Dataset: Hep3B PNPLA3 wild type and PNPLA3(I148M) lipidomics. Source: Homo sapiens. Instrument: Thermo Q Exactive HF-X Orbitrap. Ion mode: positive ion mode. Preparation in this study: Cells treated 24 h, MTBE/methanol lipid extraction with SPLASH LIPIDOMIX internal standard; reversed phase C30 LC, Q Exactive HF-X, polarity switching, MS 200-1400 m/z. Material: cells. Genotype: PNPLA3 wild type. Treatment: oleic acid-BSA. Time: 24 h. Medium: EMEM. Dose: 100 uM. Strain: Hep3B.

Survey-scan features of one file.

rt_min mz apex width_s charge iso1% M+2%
20.46 1765.530 1.7e6 4 - - -
20.48 1738.506 3.9e6 4 1 102 -
20.48 863.867 3.8e6 4 - - -
20.48 1821.583 2.9e6 9 1 166 -
20.48 215.692 1.8e6 6 - - -
20.49 1713.499 3.4e6 4 - - -
20.49 883.715 3.3e6 6 1 74 -
20.49 666.601 2.5e6 18 - - -
20.49 1803.540 1.7e6 6 - - -
20.49 215.698 1.7e6 4 - - -
20.51 653.550 6.9e6 5 1 49 -
20.51 1774.581 6.7e6 8 - - -
20.51 1655.505 5.4e6 5 1 104 77
20.51 1795.568 3.2e6 7 1 146 -
20.51 1885.611 2.7e6 5 1 67 -
20.51 1777.527 1.8e6 10 - - -
20.51 302.795 1.6e6 9 - - -
20.51 482.405 1.5e6 19 - - -
20.51 893.803 1.5e6 9 - - -
20.51 600.468 1.2e6 16 - - -
20.52 841.725 7.5e6 5 1 53 -
20.52 1861.615 6.7e6 6 1 100 -
20.52 1835.599 5.4e6 6 1 110 -
20.52 1860.602 3.6e6 4 - - -
20.52 955.775 3.4e6 4 - - -
20.52 990.849 2.8e6 7 - - -
20.52 684.612 2.4e6 18 - - -
20.52 552.506 1.8e6 7 - - -
20.52 910.792 1.7e6 4 - - -
20.52 658.510 1.6e6 10 - - -
20.54 682.653 6.9e6 24 - - -
20.54 703.625 5.3e6 22 1 29 -
20.54 615.535 2.4e6 6 - - -
20.54 919.771 2.2e6 5 1 51 -
20.55 723.601 2.0e6 17 - - -
20.55 979.401 1.4e6 4 - - -
20.55 703.655 1.2e6 5 - - -
20.57 1034.873 7.1e6 6 1 78 -
20.57 999.777 5.3e6 5 1 89 -
20.57 1849.616 4.5e6 6 1 138 85
20.57 1020.889 2.8e6 5 - - -
20.57 1875.631 2.3e6 5 1 120 96
20.57 244.714 1.4e6 5 - - -
20.57 419.315 1.4e6 7 - - -
20.57 244.965 1.4e6 4 - - -
20.57 244.959 1.3e6 5 - - -
20.58 961.822 4.5e6 5 1 94 -
20.58 969.962 3.8e6 5 - - -
20.58 244.707 1.8e6 5 - - -
20.58 1019.877 1.7e6 5 - - -
20.60 1887.631 6.7e6 8 1 155 -
20.60 935.803 3.4e6 5 1 74 -
20.60 718.646 2.9e6 20 - - -
20.60 994.873 2.6e6 4 - - -
20.60 993.861 2.0e6 8 - - -
20.60 1893.591 1.2e6 5 - - -
20.61 973.762 4.2e6 4 1 85 41
20.61 631.566 2.5e6 5 - - -
20.61 238.210 1.3e6 4 - - -
20.63 1863.626 6.8e6 9 1 103 81
20.63 966.848 4.1e6 4 - - -
20.63 824.769 3.4e6 4 - - -
20.63 683.656 1.9e6 20 - - -
20.63 658.596 1.4e6 11 - - -
20.66 214.407 6.7e6 11 - - -
20.67 225.699 5.3e6 6 - - -
20.67 225.706 4.6e6 8 - - -
20.67 1786.590 4.5e6 9 - - -
20.67 225.957 3.1e6 8 - - -
20.67 896.918 2.8e6 4 - - -
20.67 225.828 2.5e6 5 - - -
20.69 885.790 6.8e6 5 - - -
20.69 225.951 3.4e6 7 - - -
20.72 214.410 6.7e6 8 - - -
20.72 302.790 3.4e6 12 - - -
20.73 219.447 3.5e6 5 - - -
20.73 219.453 2.8e6 5 - - -
20.75 870.247 6.1e6 5 - - -
20.75 885.460 5.7e6 6 - - -
20.75 859.772 3.9e6 6 - - -
20.75 219.196 3.6e6 6 - - -
20.75 219.202 3.5e6 6 - - -
20.76 877.723 5.1e6 4 - - -
20.76 843.573 4.9e6 5 - - -
20.76 858.090 4.6e6 5 - - -
20.76 933.831 2.5e6 9 - - -
20.76 876.332 2.3e6 6 3 235 -
20.78 855.741 7.9e6 5 1 76 -
20.78 1741.529 4.4e6 5 1 72 -
20.79 1633.511 4.5e6 5 - - -
20.79 1716.518 3.0e6 4 - - -
20.81 829.724 7.2e6 4 1 40 -
20.81 575.503 6.8e6 8 1 43 -
20.81 549.487 6.6e6 5 1 32 -
20.81 606.549 4.9e6 14 - - -
20.81 580.537 3.9e6 5 - - -
20.81 1767.547 2.5e6 7 - - -
20.82 601.518 6.9e6 5 1 36 -
20.82 1723.570 5.8e6 6 1 113 63
20.82 1697.554 4.5e6 4 1 98 88
20.82 992.864 4.5e6 8 1 79 41
20.82 883.761 2.6e6 4 - - -
20.82 523.471 2.4e6 6 - - -
20.84 958.844 5.1e6 4 1 62 -
20.84 923.745 3.7e6 4 1 57 -
20.84 1793.561 2.2e6 4 - - -
20.84 570.457 1.6e6 22 - - -
20.85 1839.630 5.6e6 8 1 127 93
20.85 655.566 3.0e6 7 - - -
20.85 949.760 2.0e6 9 - - -
20.85 986.878 1.1e6 7 - - -
20.87 1865.645 3.7e6 6 1 143 105
20.87 975.775 1.9e6 5 - - -
20.87 614.483 1.9e6 16 - - -
20.87 701.582 1.2e6 10 - - -
20.87 703.655 1.2e6 13 - - -
20.88 985.818 8.1e6 4 1 70 29
20.88 959.802 5.7e6 8 1 74 -
20.88 1891.665 3.9e6 4 1 128 104
20.88 1918.683 3.4e6 4 - - -
20.88 1030.881 2.9e6 14 - - -
20.88 1037.894 2.8e6 4 - - -
20.88 963.837 2.5e6 4 1 63 -
20.88 963.905 1.7e6 19 - - -
20.90 1879.662 7.6e6 4 1 112 67
20.90 933.787 6.6e6 10 1 71 -
20.90 972.857 5.2e6 5 1 75 27
20.90 681.581 4.6e6 4 1 53 -
20.90 937.761 4.3e6 4 1 43 -
20.90 1010.876 2.0e6 5 - - -
20.90 1002.795 1.9e6 4 - - -
20.90 282.279 1.3e6 5 - - -
20.90 656.567 1.1e6 5 - - -
20.91 862.785 7.5e6 5 1 50 -
20.91 690.618 7.4e6 5 1 34 -
20.91 917.942 3.3e6 4 - - -
20.91 631.565 3.3e6 7 - - -
20.91 1363.203 2.7e6 4 - - -
20.91 627.535 2.1e6 5 - - -
20.91 229.455 1.2e6 4 - - -
20.93 589.519 3.2e6 7 1 36 -
20.93 1564.404 3.1e6 10 1 65 -
20.93 668.616 2.3e6 16 - - -
20.93 274.274 2.1e6 19 - - -
20.94 914.817 6.9e6 5 - - -
20.94 1031.881 2.2e6 11 - - -
20.94 1794.575 1.8e6 4 1 142 -
20.94 1589.415 1.6e6 5 1 126 69
20.94 222.706 1.5e6 6 - - -
20.94 701.654 1.4e6 6 - - -
20.94 222.951 1.4e6 5 - - -
20.96 911.745 5.5e6 6 1 64 -
20.96 891.716 4.9e6 5 - - -
20.96 891.902 3.7e6 4 - - -
20.96 1768.555 2.8e6 4 1 116 -
20.96 891.737 2.7e6 4 - - -
20.96 222.700 2.0e6 5 - - -
20.96 890.327 1.9e6 4 - - -
20.96 834.791 1.7e6 5 - - -
20.96 526.431 1.5e6 16 - - -
20.96 1807.578 1.3e6 7 - - -
20.96 512.300 7.3e5 9 - - -
20.97 883.098 3.0e6 6 - - -
20.97 898.638 3.0e6 5 - - -
20.97 1742.537 2.7e6 4 1 114 -
20.97 899.653 1.5e6 6 - - -
20.97 719.648 1.5e6 11 - - -
20.97 384.325 1.2e6 14 - - -
20.99 920.825 7.2e6 5 1 56 18
20.99 716.633 4.1e6 8 1 56 -
20.99 563.502 3.2e6 9 1 55 -
20.99 1563.401 2.4e6 5 - - -
20.99 874.788 1.7e6 9 - - -
20.99 1717.527 1.3e6 4 - - -
20.99 216.196 1.2e6 4 - - -
20.99 680.479 1.2e6 7 - - -
20.99 808.773 1.0e6 4 - - -
20.99 218.211 1.0e6 7 - - -
21.00 885.730 4.2e6 5 1 59 -
21.00 1685.553 3.0e6 4 - - -
21.00 872.283 2.7e6 4 - - -
21.00 857.414 2.6e6 4 - - -
21.00 579.534 2.6e6 6 - - -
21.00 873.298 1.8e6 4 2 71 -
21.02 1011.833 4.9e6 6 1 93 33
21.02 1687.562 2.3e6 4 - - -
21.02 1062.904 2.0e6 4 1 74 -
21.02 992.865 1.6e6 4 1 77 -
21.02 700.606 1.6e6 12 - - -
21.02 975.776 1.2e6 4 - - -
21.03 843.740 6.5e6 4 1 52 -
21.03 1028.811 1.5e6 4 - - -
21.03 707.601 1.1e6 9 - - -
21.03 537.487 1.1e6 6 - - -
21.05 723.601 3.7e6 18 1 49 -
21.05 949.761 2.8e6 4 - - -
21.05 746.658 2.8e6 20 - - -
21.05 1001.792 2.5e6 4 - - -
21.05 663.453 2.4e6 20 1 37 -
21.05 759.672 1.5e6 13 - - -
